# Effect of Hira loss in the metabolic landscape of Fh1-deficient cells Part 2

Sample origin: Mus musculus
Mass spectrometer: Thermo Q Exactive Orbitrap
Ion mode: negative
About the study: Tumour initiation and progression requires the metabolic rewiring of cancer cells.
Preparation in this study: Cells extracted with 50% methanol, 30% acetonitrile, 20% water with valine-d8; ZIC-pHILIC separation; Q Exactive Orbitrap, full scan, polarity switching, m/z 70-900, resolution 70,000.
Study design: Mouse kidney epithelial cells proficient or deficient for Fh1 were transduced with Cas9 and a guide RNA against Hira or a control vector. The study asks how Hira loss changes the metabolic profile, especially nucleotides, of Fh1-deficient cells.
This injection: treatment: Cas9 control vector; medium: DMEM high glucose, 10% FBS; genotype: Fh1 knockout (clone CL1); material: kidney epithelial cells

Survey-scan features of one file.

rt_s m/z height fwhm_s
799 551.937 1.3e5 10
801 191.020 9.7e5 38
801 422.017 3.0e5 8
801 148.991 1.6e5 8
801 120.013 9.7e4 9
801 306.067 8.8e4 8
801 209.030 8.3e4 27
801 173.082 8.0e4 72
802 115.004 8.0e5 9
802 709.123 5.2e5 9
802 284.911 3.4e5 16
802 807.101 1.1e5 10
802 236.014 9.5e4 8
803 588.075 7.3e5 10
803 115.040 4.8e5 127
803 633.128 1.3e5 10
803 731.105 1.2e5 10
803 829.081 9.9e4 11
803 842.062 7.4e4 9
804 88.988 7.7e5 9
804 371.539 7.5e5 9
804 744.085 7.4e5 9
804 117.056 1.0e5 312
806 275.089 1.8e5 8
806 186.965 1.2e5 10
806 293.534 7.3e4 9
807 87.009 4.8e5 19
807 554.124 1.9e5 8
807 353.005 1.4e5 8
807 630.819 1.1e5 25
807 194.906 8.0e4 16
808 352.968 5.7e5 8
808 264.951 4.9e5 6
808 98.956 4.7e5 10
808 324.919 9.1e4 8
809 159.066 1.5e5 331
809 338.979 1.2e5 8
809 362.929 9.6e4 6
809 359.050 8.2e4 6
811 138.020 7.7e5 14
811 148.964 1.4e5 9
811 244.952 9.5e4 8
811 178.922 8.6e4 6
811 246.941 8.1e4 5
812 359.041 1.4e5 8
812 267.900 1.2e5 9
813 216.919 5.0e5 11
813 247.057 4.5e5 9
813 314.896 4.4e5 13
813 98.964 2.4e5 10
813 345.025 1.2e5 6
813 219.186 1.2e5 312
813 229.047 9.9e4 8
814 73.029 6.0e5 27
814 97.959 2.9e5 11
814 195.927 2.5e5 8
814 308.048 2.2e5 10
814 176.917 1.9e5 9
814 118.942 1.7e5 9
814 314.886 1.4e5 8
814 336.869 1.2e5 6
814 218.905 1.1e5 6
814 185.118 9.5e4 25
814 406.014 8.6e4 5
816 98.025 8.0e5 153
816 84.009 7.3e5 14
816 96.964 2.0e5 10
816 404.043 1.6e5 13
816 412.871 1.6e5 19
816 124.040 1.1e5 316
816 96.973 8.1e4 8
816 96.951 7.3e4 10
817 129.019 6.7e5 11
817 196.885 3.3e5 24
817 254.904 1.9e5 19
817 174.937 1.6e5 16
817 336.878 1.0e5 14
817 434.854 8.2e4 11
818 85.030 5.5e5 19
818 292.914 1.8e5 27
818 625.948 1.3e5 22
818 723.914 1.1e5 10
818 294.862 9.2e4 18
819 78.959 8.6e5 4
819 412.883 3.9e5 32
819 134.061 2.8e5 266
819 723.921 1.1e5 18
819 96.966 9.5e4 13
821 510.861 1.1e5 33
821 244.997 9.7e4 10
823 293.045 5.7e5 9
823 390.901 1.2e5 28
825 78.959 7.5e5 19
825 191.129 8.4e4 306
825 722.878 7.8e4 23
826 154.966 5.4e5 16
826 296.820 4.8e5 8
826 580.939 3.6e5 18
826 134.895 2.4e5 5
826 284.911 2.3e5 30
826 290.968 1.8e5 9
826 194.900 1.4e5 81
826 354.062 1.1e5 8
826 504.012 8.7e4 48
826 388.946 8.1e4 6
827 504.929 4.1e5 20
827 602.923 4.1e5 23
827 700.895 1.7e5 22
828 402.995 2.9e5 20
828 251.962 1.8e5 18
830 282.963 1.9e5 33
830 275.018 1.7e5 32
830 154.087 1.1e5 317
830 504.946 1.0e5 27
831 604.071 3.8e5 10
831 859.291 1.9e5 22
831 406.035 1.1e5 32
832 539.995 9.3e4 20
833 292.924 8.0e5 43
833 252.019 3.7e5 13
833 112.052 3.6e5 235
836 85.030 4.5e5 14
837 73.030 5.8e5 11
837 296.820 3.7e5 8
837 197.895 3.3e5 86
837 117.929 1.9e5 5
837 178.844 1.5e5 5
837 180.842 1.5e5 8
837 198.893 8.7e4 20
837 114.934 8.0e4 8
838 404.055 1.2e5 82
838 532.843 1.1e5 29
838 97.041 8.3e4 245
840 78.959 6.3e5 11
840 334.880 1.5e5 30
841 630.819 7.6e4 33
842 314.906 5.3e5 93
842 370.021 2.3e5 13
845 462.067 7.1e5 9
845 73.030 5.8e5 20
845 560.045 1.4e5 9
845 579.955 1.2e5 24
845 601.937 8.4e4 26
845 189.004 8.0e4 14
846 230.530 6.2e5 9
847 503.946 8.3e4 24
849 111.009 5.8e5 25
849 87.009 4.6e5 14
849 738.002 1.2e5 10
849 662.006 9.5e4 9
849 564.030 9.2e4 10
849 92.025 8.5e4 249
850 210.540 6.9e5 9
850 520.066 6.2e5 9
850 444.070 4.4e5 10
850 542.048 4.1e5 10
850 640.025 2.3e5 8
850 618.042 1.1e5 9
850 188.545 9.2e4 8
851 85.030 4.4e5 14
852 153.067 3.0e5 15
852 191.027 9.4e4 25
855 87.009 4.8e5 9
855 85.030 4.6e5 6
855 102.064 4.2e5 28
855 251.470 9.8e4 23
855 219.167 9.3e4 310
856 78.959 5.1e5 11
859 211.134 1.0e5 306
860 204.034 1.1e5 13
861 84.009 6.5e5 56
861 248.024 3.0e5 13
861 121.051 9.2e4 244
862 147.030 2.7e5 14
862 796.965 1.7e5 10
862 122.033 1.0e5 301
864 601.011 4.6e5 9
864 698.988 3.8e5 10
864 100.986 3.1e5 140
864 622.992 1.1e5 11
864 720.969 1.0e5 10
864 112.999 9.6e4 289
864 158.925 7.7e4 19
865 87.009 4.6e5 15
865 85.030 4.5e5 9
865 289.010 1.6e5 10
867 436.967 8.6e4 30
869 73.030 5.7e5 18
870 85.030 4.4e5 6
870 90.971 2.1e5 109
870 434.865 1.5e5 114
873 138.020 7.4e5 25
874 438.083 4.0e5 11
874 98.967 2.7e5 218
874 458.949 1.3e5 74
875 111.009 4.0e5 14
875 369.000 8.6e4 45
875 223.028 8.4e4 287
876 87.009 4.6e5 4
878 85.030 4.2e5 6
880 543.951 1.8e5 32
881 226.030 6.3e5 9
881 111.009 3.5e5 11
881 551.044 3.5e5 9
881 475.049 1.0e5 6
881 641.943 9.7e4 36
881 573.027 9.1e4 8
884 85.030 4.4e5 6
884 134.895 2.8e5 5
884 117.929 2.0e5 122
884 272.884 8.2e4 18
884 136.892 8.1e4 13
885 149.097 1.0e5 314
887 360.971 1.3e5 79
889 101.024 3.9e5 20
889 274.873 2.4e5 46
890 87.009 4.6e5 18
890 254.913 2.7e5 90
892 138.020 7.8e5 84
892 85.030 4.6e5 13
892 201.077 7.8e4 12
897 87.009 4.9e5 9
897 238.911 1.6e5 43
898 102.064 4.3e5 20
898 118.952 1.8e5 229
902 234.992 7.9e5 9
902 73.030 5.6e5 14
902 220.900 1.4e5 61
902 358.870 7.8e4 24
903 102.986 2.2e5 10
904 112.937 1.7e5 20
904 260.892 1.2e5 45
904 106.041 1.2e5 9
904 209.009 1.1e5 8
906 111.009 3.5e5 51
906 192.920 7.4e4 47
909 84.009 6.7e5 37
911 73.030 5.0e5 10
911 101.024 4.0e5 25
911 78.959 3.3e5 9
911 96.960 2.6e5 30
911 140.072 1.7e5 160
911 428.017 9.9e4 79
911 184.061 9.0e4 153
912 87.009 4.4e5 10
912 336.888 2.4e5 71
912 456.848 8.7e4 62
912 265.045 8.3e4 16
913 102.064 4.3e5 11
913 195.051 1.0e5 18
913 223.088 7.7e4 13
915 287.039 1.6e5 16
915 433.145 7.7e4 9
916 170.997 5.7e5 206
916 169.098 4.9e5 161
916 115.040 4.3e5 58
916 239.140 3.7e5 221
916 293.176 3.1e5 205
916 385.016 2.5e5 14
916 195.906 1.5e5 91
916 238.109 1.3e5 243
916 115.921 1.1e5 10
916 156.067 1.1e5 297
917 265.057 6.5e5 14
917 118.051 2.9e5 176
917 243.075 2.5e5 11
917 313.186 1.5e5 14
917 185.091 1.3e5 13
917 203.089 7.9e4 15
921 73.030 5.4e5 5
922 87.009 4.7e5 15
923 78.959 3.2e5 25
929 100.986 3.2e5 43
932 87.009 4.6e5 30
932 114.933 8.8e4 10
935 196.976 1.7e5 9
935 223.134 8.9e4 308
936 102.064 4.1e5 11
936 109.041 1.3e5 10
937 94.981 8.8e5 90
937 113.061 1.3e5 325
937 413.023 1.1e5 18
937 369.059 1.1e5 16
937 180.067 7.6e4 316
939 285.135 3.0e5 244
940 293.064 4.8e5 15
940 271.082 4.4e5 16
940 347.216 1.8e5 11
940 315.046 1.6e5 18
940 241.145 1.4e5 175
940 235.079 1.3e5 16
940 384.193 1.2e5 14
940 174.102 1.1e5 14
940 178.060 8.7e4 16
940 565.153 7.9e4 11
941 195.086 5.1e5 15
941 369.198 2.1e5 10
941 391.041 1.9e5 16
941 445.193 1.5e5 11
941 467.176 1.0e5 11
941 156.078 1.0e5 11
941 489.019 8.9e4 16
941 543.171 8.4e4 11
942 131.083 8.3e5 14
944 78.959 2.6e5 5
946 101.024 3.7e5 9
949 115.040 3.9e5 16
950 85.030 4.7e5 63
950 100.986 3.3e5 8
953 84.009 5.8e5 48
953 102.064 4.0e5 10
953 196.895 2.4e5 29
953 146.013 8.6e4 206
954 73.030 5.6e5 9
954 78.959 2.4e5 8
954 135.082 1.1e5 314
956 93.001 2.3e5 330
956 238.911 1.4e5 112
958 143.916 2.7e5 8
960 73.030 5.2e5 19
960 336.888 1.3e5 70
960 136.950 1.2e5 96
961 286.013 1.3e5 112
964 78.959 2.6e5 11
965 85.030 4.6e5 11
968 100.986 3.5e5 14
969 99.926 1.8e5 5
970 102.064 3.7e5 8
972 84.009 5.7e5 15
974 165.019 5.1e5 173
974 220.900 1.3e5 112
977 138.020 7.2e5 20
977 192.920 1.1e5 110
977 136.962 9.9e4 115
978 101.024 4.0e5 19
978 152.927 1.0e5 111
980 115.040 4.1e5 32
980 106.041 1.1e5 8
986 143.916 4.6e5 5
986 99.926 2.8e5 5
986 78.959 2.1e5 14
986 105.936 1.3e5 9
987 85.030 4.3e5 5
988 138.020 7.3e5 12
988 73.030 5.2e5 19
992 94.993 4.1e5 78
992 93.019 1.1e5 314
996 84.009 5.4e5 27
996 143.916 4.8e5 5
996 143.035 9.8e4 314
997 78.959 1.9e5 8
999 113.036 1.1e5 325
1004 73.030 5.2e5 13
1004 100.986 4.2e5 31
1007 138.020 7.2e5 17
1007 115.040 4.2e5 18
1007 106.041 1.6e5 11
1007 83.025 7.6e4 10
1009 78.959 1.7e5 13
1010 94.993 5.0e5 20
1011 143.916 7.2e5 5
1011 102.056 3.1e5 27
1011 123.946 1.1e5 8
1012 73.030 5.1e5 17
1012 85.030 4.3e5 15
1012 101.024 3.8e5 18
1014 156.949 9.6e4 117
1015 176.942 1.3e5 109
1015 142.917 1.3e5 116
1016 164.035 1.7e5 168
1018 94.981 8.5e5 54
1019 138.020 7.1e5 14
1019 94.993 4.6e5 5
1019 103.015 1.3e5 322
1019 140.919 1.2e5 115
1021 85.030 4.4e5 37
1021 99.926 1.9e5 5
1021 167.058 1.1e5 305
1024 98.025 7.1e5 107
1025 94.981 7.8e5 12
1027 80.917 1.8e5 117
1027 78.919 1.7e5 119
1027 307.995 7.9e4 103
1030 90.971 2.7e5 182
1032 94.993 5.4e5 18
1032 78.959 1.7e5 14
1033 74.991 1.5e5 56
1034 101.024 3.7e5 24
1036 74.994 9.3e4 145
1036 106.041 7.9e4 6
1038 260.892 1.6e5 114
1039 138.020 7.1e5 20
1039 73.030 5.0e5 24
1039 115.040 4.5e5 18
1042 250.037 7.5e4 111
1043 180.958 9.9e4 61
1043 140.966 8.8e4 109
1048 78.959 1.8e5 13
1050 94.993 5.4e5 13
1051 222.915 1.0e5 36
